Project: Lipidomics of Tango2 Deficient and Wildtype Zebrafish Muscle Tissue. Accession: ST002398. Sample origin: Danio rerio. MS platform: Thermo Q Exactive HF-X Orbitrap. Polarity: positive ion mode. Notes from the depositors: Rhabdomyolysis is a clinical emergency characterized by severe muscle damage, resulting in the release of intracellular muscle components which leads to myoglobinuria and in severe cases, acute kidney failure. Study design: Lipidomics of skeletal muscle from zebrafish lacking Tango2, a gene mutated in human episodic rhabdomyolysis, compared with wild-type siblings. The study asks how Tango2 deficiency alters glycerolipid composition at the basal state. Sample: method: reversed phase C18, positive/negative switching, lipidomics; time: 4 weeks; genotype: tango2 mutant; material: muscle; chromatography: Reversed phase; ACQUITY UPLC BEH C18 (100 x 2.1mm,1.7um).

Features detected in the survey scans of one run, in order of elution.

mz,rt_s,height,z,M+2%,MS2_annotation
801.686,747,5.7e7,1,14,
967.882,748,2.7e7,1,26,
665.599,748,1.5e7,1,-,
886.693,753,1.0e7,1,18,TG 54:11; C57H88O6 [M+NH4]+
870.696,754,4.2e7,1,17,C50H96NO8P [M+H]+
1048.775,755,1.1e7,1,28,C64H106NO8P [M+H]+
844.681,757,4.0e7,1,16,C48H94NO8P [M+H]+
818.665,757,2.5e7,1,19,C46H92NO8P [M+H]+
841.718,760,1.1e7,1,17,SM 44:2;O2; C49H97N2O6P [M+H]+
630.620,762,1.4e7,1,-,Cer 42:2;O2; C42H81NO3 [M+H-H2O]+
815.702,764,8.9e7,1,14,
604.604,767,1.2e7,1,10,Cer 40:1;O2; C40H79NO3 [M+H-H2O]+
846.294,768,1.8e7,1,69,
888.709,772,4.8e7,1,20,TG 54:10; C57H90O6 [M+NH4]+
893.664,772,1.3e7,1,20,C57H90O6 [M+Na]+
914.725,781,1.6e7,1,24,TG 56:11; C59H92O6 [M+NH4]+
872.711,788,5.5e7,1,-,
846.695,788,1.8e7,1,17,C48H96NO8P [M+H]+
890.724,789,1.2e8,1,20,
595.473,789,3.8e7,1,-,C39H63O4+
895.679,789,3.2e7,1,21,
911.653,789,1.5e7,1,26,
920.312,791,1.4e7,1,81,
632.635,798,1.5e7,1,10,Cer 42:1;O2; C42H83NO3 [M+H-H2O]+
864.709,802,2.3e7,1,-,TG 52:8; C55H90O6 [M+NH4]+
838.693,802,1.0e7,1,-,
916.740,803,1.8e7,1,-,
966.756,806,1.7e7,1,26,C63H100NO6+
994.332,809,1.1e7,1,85,
571.473,809,9.7e6,1,-,C37H63O4+
597.488,812,2.3e7,1,-,
595.473,812,1.5e7,1,-,
942.755,813,1.7e7,1,-,TG 58:11; C61H96O6 [M+NH4]+
840.708,813,1.6e7,1,-,TG 50:6; C53H90O6 [M+NH4]+
992.771,815,3.0e7,1,28,C65H98O6 [M+NH4]+
900.744,816,1.3e7,1,21,
854.724,817,1.8e7,1,18,TG 51:6; C54H92O6 [M+NH4]+
892.740,819,1.1e8,1,21,TG 54:8; C57H94O6 [M+NH4]+
897.695,819,2.4e7,1,22,C57H94NaO6+
875.713,819,1.2e7,1,23,
913.669,819,1.1e7,1,27,
866.724,820,5.7e7,1,-,TG 52:7; C55H92O6 [M+NH4]+
871.680,820,1.3e7,1,-,
593.457,820,1.3e7,1,-,C39H61O4+
880.740,822,1.9e7,1,-,TG 53:7; C56H94O6 [M+NH4]+
918.755,827,5.9e7,1,-,
923.711,827,1.0e7,1,-,
1068.351,827,1.0e7,1,104,
942.755,831,1.9e7,1,-,
597.488,833,2.0e7,1,-,
842.724,834,1.9e7,1,-,TG 50:5; C53H92O6 [M+NH4]+
949.726,834,1.2e7,1,22,C61H98O6 [M+Na]+
894.755,835,4.1e8,1,20,
868.739,835,1.9e8,1,20,TG 52:6; C55H94O6 [M+NH4]+
599.504,835,1.1e8,1,-,
595.472,835,7.3e7,1,-,
899.710,835,7.3e7,1,21,
944.771,835,7.1e7,1,25,
877.729,835,4.9e7,1,20,
573.488,835,4.6e7,1,-,
873.695,835,3.7e7,1,22,
915.684,835,2.9e7,1,26,
851.713,835,2.6e7,1,21,
950.782,835,1.5e7,1,22,
889.669,835,1.4e7,1,22,
883.736,835,1.3e7,1,22,
994.787,837,2.3e7,1,-,TG 62:13; C65H100O6 [M+NH4]+
968.771,838,3.7e7,1,-,C63H102NO6+
863.692,838,3.0e7,1,22,
1143.370,842,1.1e7,1,64,
882.756,843,4.5e7,1,-,TG 53:6; C56H96O6 [M+NH4]+
587.504,843,1.0e7,1,-,
856.740,845,2.5e7,1,-,TG 51:5; C54H94O6 [M+NH4]+
740.677,845,1.2e7,1,14,
830.724,845,1.0e7,1,-,TG 49:4; C52H92O6 [M+NH4]+
766.692,849,1.8e7,1,-,C47H92NO6+
819.792,849,1.5e7,1,17,
563.551,849,1.0e7,1,-,
792.708,852,2.6e7,1,-,
849.695,852,1.7e7,1,-,
545.457,852,9.6e6,1,-,
844.739,853,8.7e7,1,19,TG 50:4; C53H94O6 [M+NH4]+
599.504,853,8.5e7,1,-,
861.791,853,3.0e7,1,20,
818.724,853,3.0e7,1,-,
571.472,853,2.4e7,1,-,C37H63O4+
549.488,853,1.9e7,-,-,
754.692,853,1.1e7,-,-,TG 43:0; C46H88O6 [M+NH4]+
896.771,854,3.0e8,1,21,
870.755,854,1.7e8,1,20,TG 52:5; C55H96O6 [M+NH4]+
1135.059,854,4.6e7,1,35,
901.726,854,4.5e7,1,-,
879.744,854,3.1e7,1,20,
875.710,854,3.0e7,1,-,
917.700,854,1.9e7,1,29,
853.729,854,1.7e7,1,23,
833.761,854,1.5e7,1,19,
891.685,854,1.1e7,1,29,C55H96KO6+
952.797,854,1.1e7,1,27,
885.755,854,1.0e7,1,22,
946.786,855,8.8e7,1,-,
597.488,855,5.3e7,1,-,C39H65O4+
601.519,855,4.9e7,1,-,
575.504,855,3.8e7,1,-,
573.488,855,2.9e7,1,-,
951.742,855,1.2e7,1,-,
1216.388,855,1.1e7,1,-,
920.771,857,1.1e8,1,-,
970.786,857,1.6e7,1,-,
925.726,857,1.5e7,1,-,
623.504,857,1.4e7,1,-,
647.504,857,1.2e7,1,-,
858.755,860,6.7e7,1,20,TG 51:4; C54H96O6 [M+NH4]+
832.740,860,3.5e7,1,-,TG 49:3; C52H94O6 [M+NH4]+
559.472,860,1.5e7,1,-,C36H63O4+
863.711,860,1.1e7,1,-,
780.708,861,2.2e7,1,-,C48H94NO6+
595.472,861,1.0e7,1,-,
884.771,864,5.9e7,1,-,
806.724,864,3.0e7,1,-,TG 47:2; C50H92O6 [M+NH4]+
996.803,864,1.7e7,1,-,C65H106NO6+
889.726,864,1.0e7,1,22,
768.708,870,3.2e7,1,15,
495.441,870,1.6e7,1,-,C31H59O4+
547.472,872,1.5e7,1,-,C35H63O4+
601.519,873,7.8e7,1,-,
794.724,873,6.3e7,1,-,TG 46:1; C49H92O6 [M+NH4]+
847.823,873,2.5e7,1,22,
521.457,873,2.0e7,1,-,
591.583,873,1.2e7,1,-,
825.695,873,1.1e7,1,-,
799.679,873,1.1e7,1,14,
910.786,873,9.5e6,-,-,TG 55:6; C58H100O6 [M+NH4]+
898.786,874,5.3e8,1,21,TG 54:5; C57H100O6 [M+NH4]+
903.741,874,7.2e7,1,25,
575.504,874,6.8e7,1,-,C37H67O4+
881.759,874,4.1e7,1,22,C57H101O6+
919.715,874,2.8e7,1,26,C57H100KO6+
954.811,874,1.8e7,1,21,
887.767,874,1.7e7,1,13,
872.770,876,4.9e8,1,20,
599.503,876,2.4e8,1,-,
573.488,876,1.1e8,1,-,
577.519,876,8.0e7,1,9,
877.726,876,7.0e7,1,20,
603.535,876,6.6e7,1,-,C39H71O4+
820.739,876,6.2e7,1,-,TG 48:2; C51H94O6 [M+NH4]+
855.744,876,3.4e7,1,21,
893.700,876,2.3e7,1,27,
928.797,876,1.6e7,1,29,
846.755,877,1.3e8,1,-,TG 50:3; C53H96O6 [M+NH4]+
922.786,877,8.2e7,1,-,
851.710,877,2.0e7,1,-,
927.742,877,1.0e7,1,-,
948.802,878,4.2e7,1,-,
974.818,878,1.6e7,1,-,C63H108NO6+
886.787,882,8.8e7,1,21,TG 53:4; C56H100O6 [M+NH4]+
782.724,882,3.4e7,1,14,TG 45:0; C48H92O6 [M+NH4]+
587.504,882,2.3e7,1,-,
509.457,882,1.5e7,1,-,C32H61O4+
891.742,882,1.3e7,1,-,
591.535,882,1.3e7,1,10,
701.620,882,9.6e6,-,-,
860.771,884,7.8e7,1,20,TG 51:3; C54H98O6 [M+NH4]+
808.739,884,6.0e7,1,-,
535.472,884,1.9e7,1,-,C34H63O4+
561.488,884,1.3e7,1,-,C36H65O4+
865.727,884,1.2e7,1,-,
813.695,884,1.0e7,1,-,
1149.074,886,1.2e7,1,32,
834.754,890,1.4e8,1,-,TG 49:2; C52H96O6 [M+NH4]+
818.781,890,2.8e7,1,13,
912.802,890,1.4e7,1,-,TG 55:5; C58H102O6 [M+NH4]+
829.799,892,7.4e8,1,16,
570.548,892,5.2e8,1,8,
523.473,892,1.9e8,1,7,C33H63O4+
828.793,892,4.5e7,-,-,
850.728,892,4.0e7,1,21,
569.541,892,3.4e7,-,-,
885.825,892,2.7e7,1,15,
874.787,895,3.0e8,1,20,
848.771,895,1.6e8,1,18,TG 50:2; C53H98O6 [M+NH4]+
601.519,895,1.2e8,1,-,C39H69O4+
575.504,895,1.1e8,1,-,C37H67O4+
577.519,895,8.6e7,1,-,
796.739,895,6.9e7,1,15,
603.535,895,5.6e7,1,-,C39H71O4+
549.488,895,5.2e7,1,-,C35H65O4+
879.742,895,4.2e7,1,-,
895.716,895,1.4e7,1,28,
875.852,895,1.4e7,1,21,
801.695,895,1.1e7,1,14,
930.813,895,9.8e6,1,21,
822.755,896,9.5e7,1,-,TG 48:1; C51H96O6 [M+NH4]+
926.817,896,5.0e7,1,25,
853.726,896,2.5e7,1,-,C53H98O6 [M+Na]+
827.711,896,1.5e7,1,-,C51H96O6 [M+Na]+
900.802,897,2.5e8,1,21,
905.757,897,3.7e7,1,24,
883.775,897,1.6e7,1,19,
627.535,897,1.3e7,1,-,C39H72NaO4+
599.504,899,4.3e7,1,-,
605.551,899,3.5e7,1,-,C39H73O4+
921.732,899,1.4e7,1,31,
976.834,899,1.1e7,1,-,C63H110NO6+
956.829,899,1.0e7,1,22,
950.818,900,3.5e7,1,-,
579.535,900,1.8e7,1,8,
573.488,900,1.6e7,1,-,
1513.466,901,1.0e7,1,95,
589.520,903,1.7e7,1,-,C38H69O4+
836.771,905,7.4e7,1,-,TG 49:1; C52H98O6 [M+NH4]+
810.756,905,6.3e7,1,19,
862.790,905,5.8e7,1,-,
537.488,905,5.0e7,1,8,C34H65O4+
888.803,905,4.8e7,1,21,TG 53:3; C56H102O6 [M+NH4]+
563.504,905,3.2e7,1,-,C36H67O4+
954.834,905,2.8e7,1,-,
952.832,905,1.5e7,1,-,TG 58:6; C61H106O6 [M+NH4]+
841.727,905,1.2e7,1,-,
815.711,905,1.2e7,1,19,
867.742,905,1.1e7,1,-,
914.819,909,1.1e7,1,-,TG 55:4; C58H104O6 [M+NH4]+
861.792,913,6.7e7,-,-,
889.823,913,6.1e7,1,-,
876.802,915,2.6e8,1,20,TG 52:2; C55H102O6 [M+NH4]+
902.818,915,2.1e8,1,21,TG 54:3; C57H104O6 [M+NH4]+
603.535,915,1.7e8,1,-,C39H71O4+
1163.090,915,1.3e8,1,34,
881.758,915,3.7e7,1,23,
907.773,915,2.8e7,1,24,
897.731,915,1.4e7,1,23,
1168.045,915,1.2e7,1,35,
923.747,915,1.2e7,1,27,
932.825,915,1.0e7,1,18,
577.520,916,1.7e8,1,-,C37H69O4+
850.787,916,1.5e8,1,19,
855.742,916,2.6e7,1,20,
629.551,916,1.0e7,1,-,
551.504,917,1.3e8,1,8,C35H67O4+
824.771,917,1.1e8,1,17,
605.550,917,3.5e7,1,-,
829.727,917,1.9e7,1,16,
579.534,919,3.2e7,1,11,
575.504,919,2.6e7,1,-,C37H68O5 [M+H-H2O]+
954.849,919,1.6e7,1,24,TG 58:5; C61H108O6 [M+NH4]+
928.834,920,3.0e7,1,32,TG 56:4; C59H106O6 [M+NH4]+
891.826,921,1.8e7,1,11,
978.850,921,1.1e7,1,-,TG 60:7; C63H108O6 [M+NH4]+
864.803,923,4.2e7,1,20,TG 51:1; C54H102O6 [M+NH4]+
565.520,923,2.8e7,1,9,C36H69O4+
591.536,923,2.0e7,1,-,C38H71O4+
623.562,924,9.9e6,1,-,
838.787,928,3.1e7,1,18,TG 49:0; C52H100O6 [M+NH4]+
916.835,930,1.2e7,1,-,TG 55:3; C58H106O6 [M+NH4]+
369.352,932,2.1e7,1,5,C27H45+
631.567,938,9.8e6,1,-,C41H75O4+
904.834,939,9.3e7,1,22,TG 54:2; C57H106O6 [M+NH4]+
605.551,939,6.0e7,1,16,C39H73O4+
909.789,939,1.4e7,1,22,
878.819,941,9.0e7,1,20,TG 52:1; C55H104O6 [M+NH4]+
579.535,941,5.4e7,1,9,
930.850,941,2.9e7,1,28,TG 56:3; C59H108O6 [M+NH4]+
883.774,941,1.7e7,1,20,C55H104O6 [M+Na]+
852.803,942,6.3e7,1,19,
1177.107,942,1.5e7,1,37,
857.758,942,1.0e7,1,23,
956.866,945,2.1e7,1,24,TG 58:4; C61H110O6 [M+NH4]+
892.835,952,1.5e7,1,20,TG 53:1; C56H106O6 [M+NH4]+
866.819,953,1.3e7,1,17,
932.866,965,2.0e7,1,26,C59H114NO6+
633.583,965,1.0e7,1,-,C41H77O4+
906.850,966,3.4e7,1,24,TG 54:1; C57H108O6 [M+NH4]+
958.882,966,1.7e7,1,25,C61H116NO6+
605.551,966,1.3e7,1,-,
880.834,967,3.4e7,1,22,TG 52:0; C55H106O6 [M+NH4]+
607.567,967,1.8e7,1,11,
579.536,967,1.8e7,1,9,C37H71O4+
1191.123,969,1.0e8,1,37,
889.824,969,8.9e7,1,20,
917.855,969,3.1e7,1,24,
1196.078,969,1.2e7,1,38,
920.866,979,1.3e7,1,-,C58H114NO6+
946.882,982,9.6e6,1,-,TG 57:2; C60H112O6 [M+NH4]+
934.882,993,1.8e7,1,24,C59H116NO6+
960.898,993,1.1e7,1,-,TG 58:2; C61H114O6 [M+NH4]+
908.866,996,2.5e7,1,21,TG 54:0; C57H110O6 [M+NH4]+
607.567,996,1.1e7,1,10,
948.898,1007,1.2e7,1,-,TG 57:1; C60H114O6 [M+NH4]+
922.882,1009,1.1e7,1,22,TG 55:0; C58H112O6 [M+NH4]+
962.913,1023,1.1e7,1,34,TG 58:1; C61H116O6 [M+NH4]+
917.855,1025,3.7e7,1,21,
1219.154,1025,3.5e7,1,37,
936.897,1025,1.6e7,1,22,
760.586,1074,2.4e7,1,14,PC 34:1; C42H82NO8P [M+H]+
806.571,1074,1.0e7,1,-,PC 38:6; C46H80NO8P [M+H]+
758.571,1074,9.6e6,-,-,PC 34:2; C42H80NO8P [M+H]+
734.570,1074,9.5e6,-,-,
